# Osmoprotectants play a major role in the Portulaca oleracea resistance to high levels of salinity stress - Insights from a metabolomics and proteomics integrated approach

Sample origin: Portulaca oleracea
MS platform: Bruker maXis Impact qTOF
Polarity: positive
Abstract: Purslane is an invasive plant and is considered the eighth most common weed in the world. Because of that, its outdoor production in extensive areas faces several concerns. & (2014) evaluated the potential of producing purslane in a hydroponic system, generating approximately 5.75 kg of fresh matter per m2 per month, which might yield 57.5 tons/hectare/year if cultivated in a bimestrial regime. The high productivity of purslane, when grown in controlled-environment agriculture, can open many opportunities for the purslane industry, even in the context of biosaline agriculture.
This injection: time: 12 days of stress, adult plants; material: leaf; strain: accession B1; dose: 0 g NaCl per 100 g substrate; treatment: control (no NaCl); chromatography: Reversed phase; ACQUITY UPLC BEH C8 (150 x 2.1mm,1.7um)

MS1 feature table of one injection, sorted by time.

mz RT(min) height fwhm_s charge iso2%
933.011 7.05 8.4e2 7 - -
1013.226 7.05 8.0e2 14 - -
1074.714 7.07 1.2e3 9 - -
341.307 7.07 8.3e2 6 - -
345.134 7.08 9.8e2 8 - -
433.334 7.08 7.9e2 7 - -
1010.400 7.08 7.7e2 9 - -
926.768 7.08 7.6e2 8 - -
1057.734 7.08 1.5e3 10 - -
362.866 7.08 8.1e2 3 - -
664.468 7.08 7.6e2 10 - -
894.318 7.09 1.1e3 17 - -
797.914 7.09 1.0e3 8 - -
875.303 7.09 1.0e3 18 - -
1052.777 7.10 1.3e3 11 1 -
700.511 7.10 9.7e2 7 - -
409.383 7.10 9.2e2 3 - -
722.517 7.10 9.2e2 20 - -
681.162 7.10 8.3e2 6 - -
720.527 7.10 8.2e2 4 - -
1073.707 7.11 1.1e3 11 - -
406.330 7.11 8.6e2 10 - -
816.592 7.12 9.0e2 5 - -
471.869 7.13 7.7e2 5 - -
430.891 7.13 1.0e3 3 - -
468.390 7.14 1.1e3 2 - -
324.153 7.14 1.1e3 25 - -
751.538 7.14 9.8e2 6 - -
490.860 7.14 8.6e2 3 - -
809.579 7.15 9.4e2 9 - -
839.101 7.16 1.2e3 12 - -
700.510 7.16 1.0e3 8 - -
367.113 7.16 8.3e2 7 - -
954.687 7.17 9.6e2 6 - -
758.554 7.17 9.2e2 19 - -
777.898 7.17 8.4e2 9 3 -
642.467 7.17 8.0e2 9 - -
855.956 7.18 9.4e2 23 - -
719.858 7.18 9.2e2 23 - -
700.555 7.18 8.9e2 5 - -
300.930 7.18 8.5e2 4 - -
360.324 7.18 8.4e2 10 - -
817.263 7.18 1.1e3 14 - -
453.785 7.19 9.2e2 3 - -
297.879 7.19 8.9e2 10 - -
1012.727 7.19 7.6e2 5 - -
438.380 7.20 9.0e2 35 - -
810.082 7.20 8.0e2 7 - -
955.185 7.21 9.5e2 15 - -
306.894 7.21 8.8e2 24 - -
835.943 7.21 8.0e2 6 - -
313.275 7.21 7.7e2 5 - -
431.243 7.22 9.8e2 8 - -
984.207 7.23 1.0e3 32 - -
832.242 7.23 8.1e2 9 - -
378.901 7.23 1.0e3 19 - -
879.821 7.23 7.8e2 10 - -
894.318 7.25 9.7e2 13 - -
1042.246 7.25 9.2e2 4 - -
433.332 7.25 8.9e2 6 - -
509.850 7.26 1.4e3 14 - -
486.307 7.26 1.2e3 31 - -
353.268 7.26 1.1e3 40 - -
905.838 7.26 8.4e2 8 - -
868.124 7.27 8.3e2 15 - -
344.228 7.28 1.3e3 8 - -
896.643 7.28 1.1e3 20 - -
295.301 7.28 9.8e2 15 - -
925.664 7.28 1.1e3 35 - -
549.408 7.28 1.1e3 30 - -
1071.270 7.28 8.6e2 4 - -
1012.724 7.28 8.4e2 10 - -
894.654 7.28 8.2e2 7 - -
739.205 7.28 7.9e2 13 - -
874.968 7.29 8.0e2 5 - -
913.665 7.30 8.8e2 11 - -
900.752 7.32 9.2e2 3 - -
1013.229 7.32 8.6e2 13 - -
642.804 7.32 8.6e2 9 - -
661.812 7.33 9.7e2 3 - -
809.581 7.33 9.9e2 14 - -
983.705 7.33 8.8e2 18 - -
371.230 7.33 8.3e2 5 - -
720.528 7.35 9.8e2 5 - -
461.364 7.37 1.2e3 47 - -
751.540 7.37 1.1e3 7 - -
397.273 7.38 9.2e2 10 - -
832.240 7.38 8.4e2 8 - -
522.599 7.38 7.8e2 4 - -
954.687 7.38 1.1e3 4 1 -
777.898 7.38 1.1e3 10 - -
839.102 7.38 9.8e2 13 - -
869.683 7.38 8.8e2 14 - -
297.878 7.39 1.1e3 7 - -
1042.250 7.39 9.5e2 5 - -
680.484 7.39 8.0e2 8 - -
869.688 7.40 1.3e3 8 - -
681.833 7.40 7.6e2 3 - -
297.243 7.41 1.1e3 22 - -
838.602 7.41 9.6e2 11 - -
368.428 7.41 8.2e2 7 - -
925.662 7.41 8.0e2 5 2 -
700.511 7.41 7.6e2 8 - -
424.897 7.42 1.2e3 197 - -
526.434 7.42 7.8e2 12 - -
955.187 7.43 8.9e2 10 - -
868.680 7.43 1.5e3 16 - -
776.820 7.43 9.7e2 4 - -
664.467 7.43 8.2e2 12 - -
308.194 7.43 7.9e2 15 - -
313.273 7.44 8.9e2 3 - -
495.832 7.44 8.8e2 7 - -
300.895 7.45 1.1e3 17 - -
359.317 7.47 7.6e2 20 - -
509.849 7.48 1.0e3 26 - -
315.158 7.48 8.9e2 7 - -
699.548 7.49 1.0e3 4 - -
1070.766 7.49 8.7e2 4 - -
490.861 7.50 8.6e2 6 - -
778.234 7.51 1.3e3 32 3 -
896.643 7.51 9.1e2 37 - -
894.662 7.51 7.9e2 2 - -
925.763 7.52 1.1e3 36 - -
642.802 7.52 1.0e3 5 - -
664.472 7.52 9.0e2 3 - -
353.267 7.53 1.0e3 9 - -
360.324 7.53 8.4e2 9 - -
1012.727 7.53 7.8e2 3 - -
879.021 7.54 9.8e2 11 2 -
388.255 7.55 1.2e3 81 - -
810.081 7.55 1.0e3 11 - -
406.329 7.55 8.6e2 10 - -
1042.250 7.55 8.1e2 4 - -
1521.972 7.56 8.3e2 11 - -
341.305 7.57 8.8e2 11 - -
549.407 7.57 8.3e2 11 - -
377.328 7.57 7.9e2 11 - -
777.898 7.58 1.2e3 21 - -
486.307 7.58 1.1e3 68 - -
306.895 7.58 1.0e3 30 - -
781.059 7.58 1.0e3 13 - -
722.515 7.58 9.1e2 12 - -
324.153 7.58 7.9e2 3 - -
933.010 7.58 8.7e2 14 - -
415.435 7.58 8.2e2 5 - -
435.360 7.59 1.1e3 16 - -
875.305 7.59 1.0e3 5 - -
299.258 7.59 8.7e2 7 - -
662.149 7.59 7.6e2 8 - -
420.390 7.60 1.3e3 13 - -
338.387 7.60 9.1e2 12 - -
297.243 7.63 9.1e2 14 - -
868.123 7.63 9.9e2 21 - -
378.898 7.64 9.6e2 3 - -
550.629 7.64 8.0e2 17 - -
645.545 7.67 1.7e3 7 - -
388.255 7.67 9.2e2 22 - -
855.957 7.67 9.0e2 9 - -
763.605 7.67 8.2e2 16 - -
751.539 7.68 9.0e2 4 - -
955.689 7.68 8.9e2 6 - -
642.803 7.68 7.8e2 5 - -
354.285 7.68 1.1e3 7 - -
809.580 7.68 8.2e2 14 - -
662.522 7.69 1.1e3 10 - -
431.244 7.69 1.0e3 3 - -
926.766 7.69 8.7e2 12 - -
925.663 7.69 8.2e2 7 2 -
331.924 7.70 1.0e3 19 - -
640.589 7.71 1.6e3 13 - -
867.622 7.71 1.1e3 48 - -
324.152 7.71 1.1e3 12 - -
797.914 7.71 9.1e2 11 - -
758.222 7.71 9.0e2 81 - -
700.509 7.71 8.0e2 10 - -
797.246 7.71 7.9e2 8 - -
810.081 7.73 8.0e2 7 - -
700.843 7.74 9.6e2 57 - -
693.494 7.74 8.5e2 2 - -
647.459 7.75 8.0e2 7 - -
524.864 7.75 7.8e2 3 - -
1041.747 7.76 9.2e2 8 - -
905.836 7.78 9.3e2 13 - -
844.683 7.79 1.2e3 14 - -
300.931 7.79 9.4e2 6 - -
406.330 7.79 9.0e2 12 - -
855.623 7.80 1.4e3 26 - -
345.134 7.80 1.1e3 15 - -
341.307 7.80 7.7e2 9 - -
438.380 7.81 8.6e2 30 - -
371.229 7.81 8.2e2 6 - -
681.496 7.83 9.8e2 19 - -
739.203 7.83 8.0e2 17 - -
372.886 7.83 7.6e2 3 - -
653.490 7.84 1.3e3 15 - -
623.032 7.84 8.9e2 13 - -
397.272 7.84 8.1e2 15 - -
615.536 7.85 1.3e3 13 - -
700.512 7.85 1.0e3 5 - -
839.102 7.86 9.6e2 26 - -
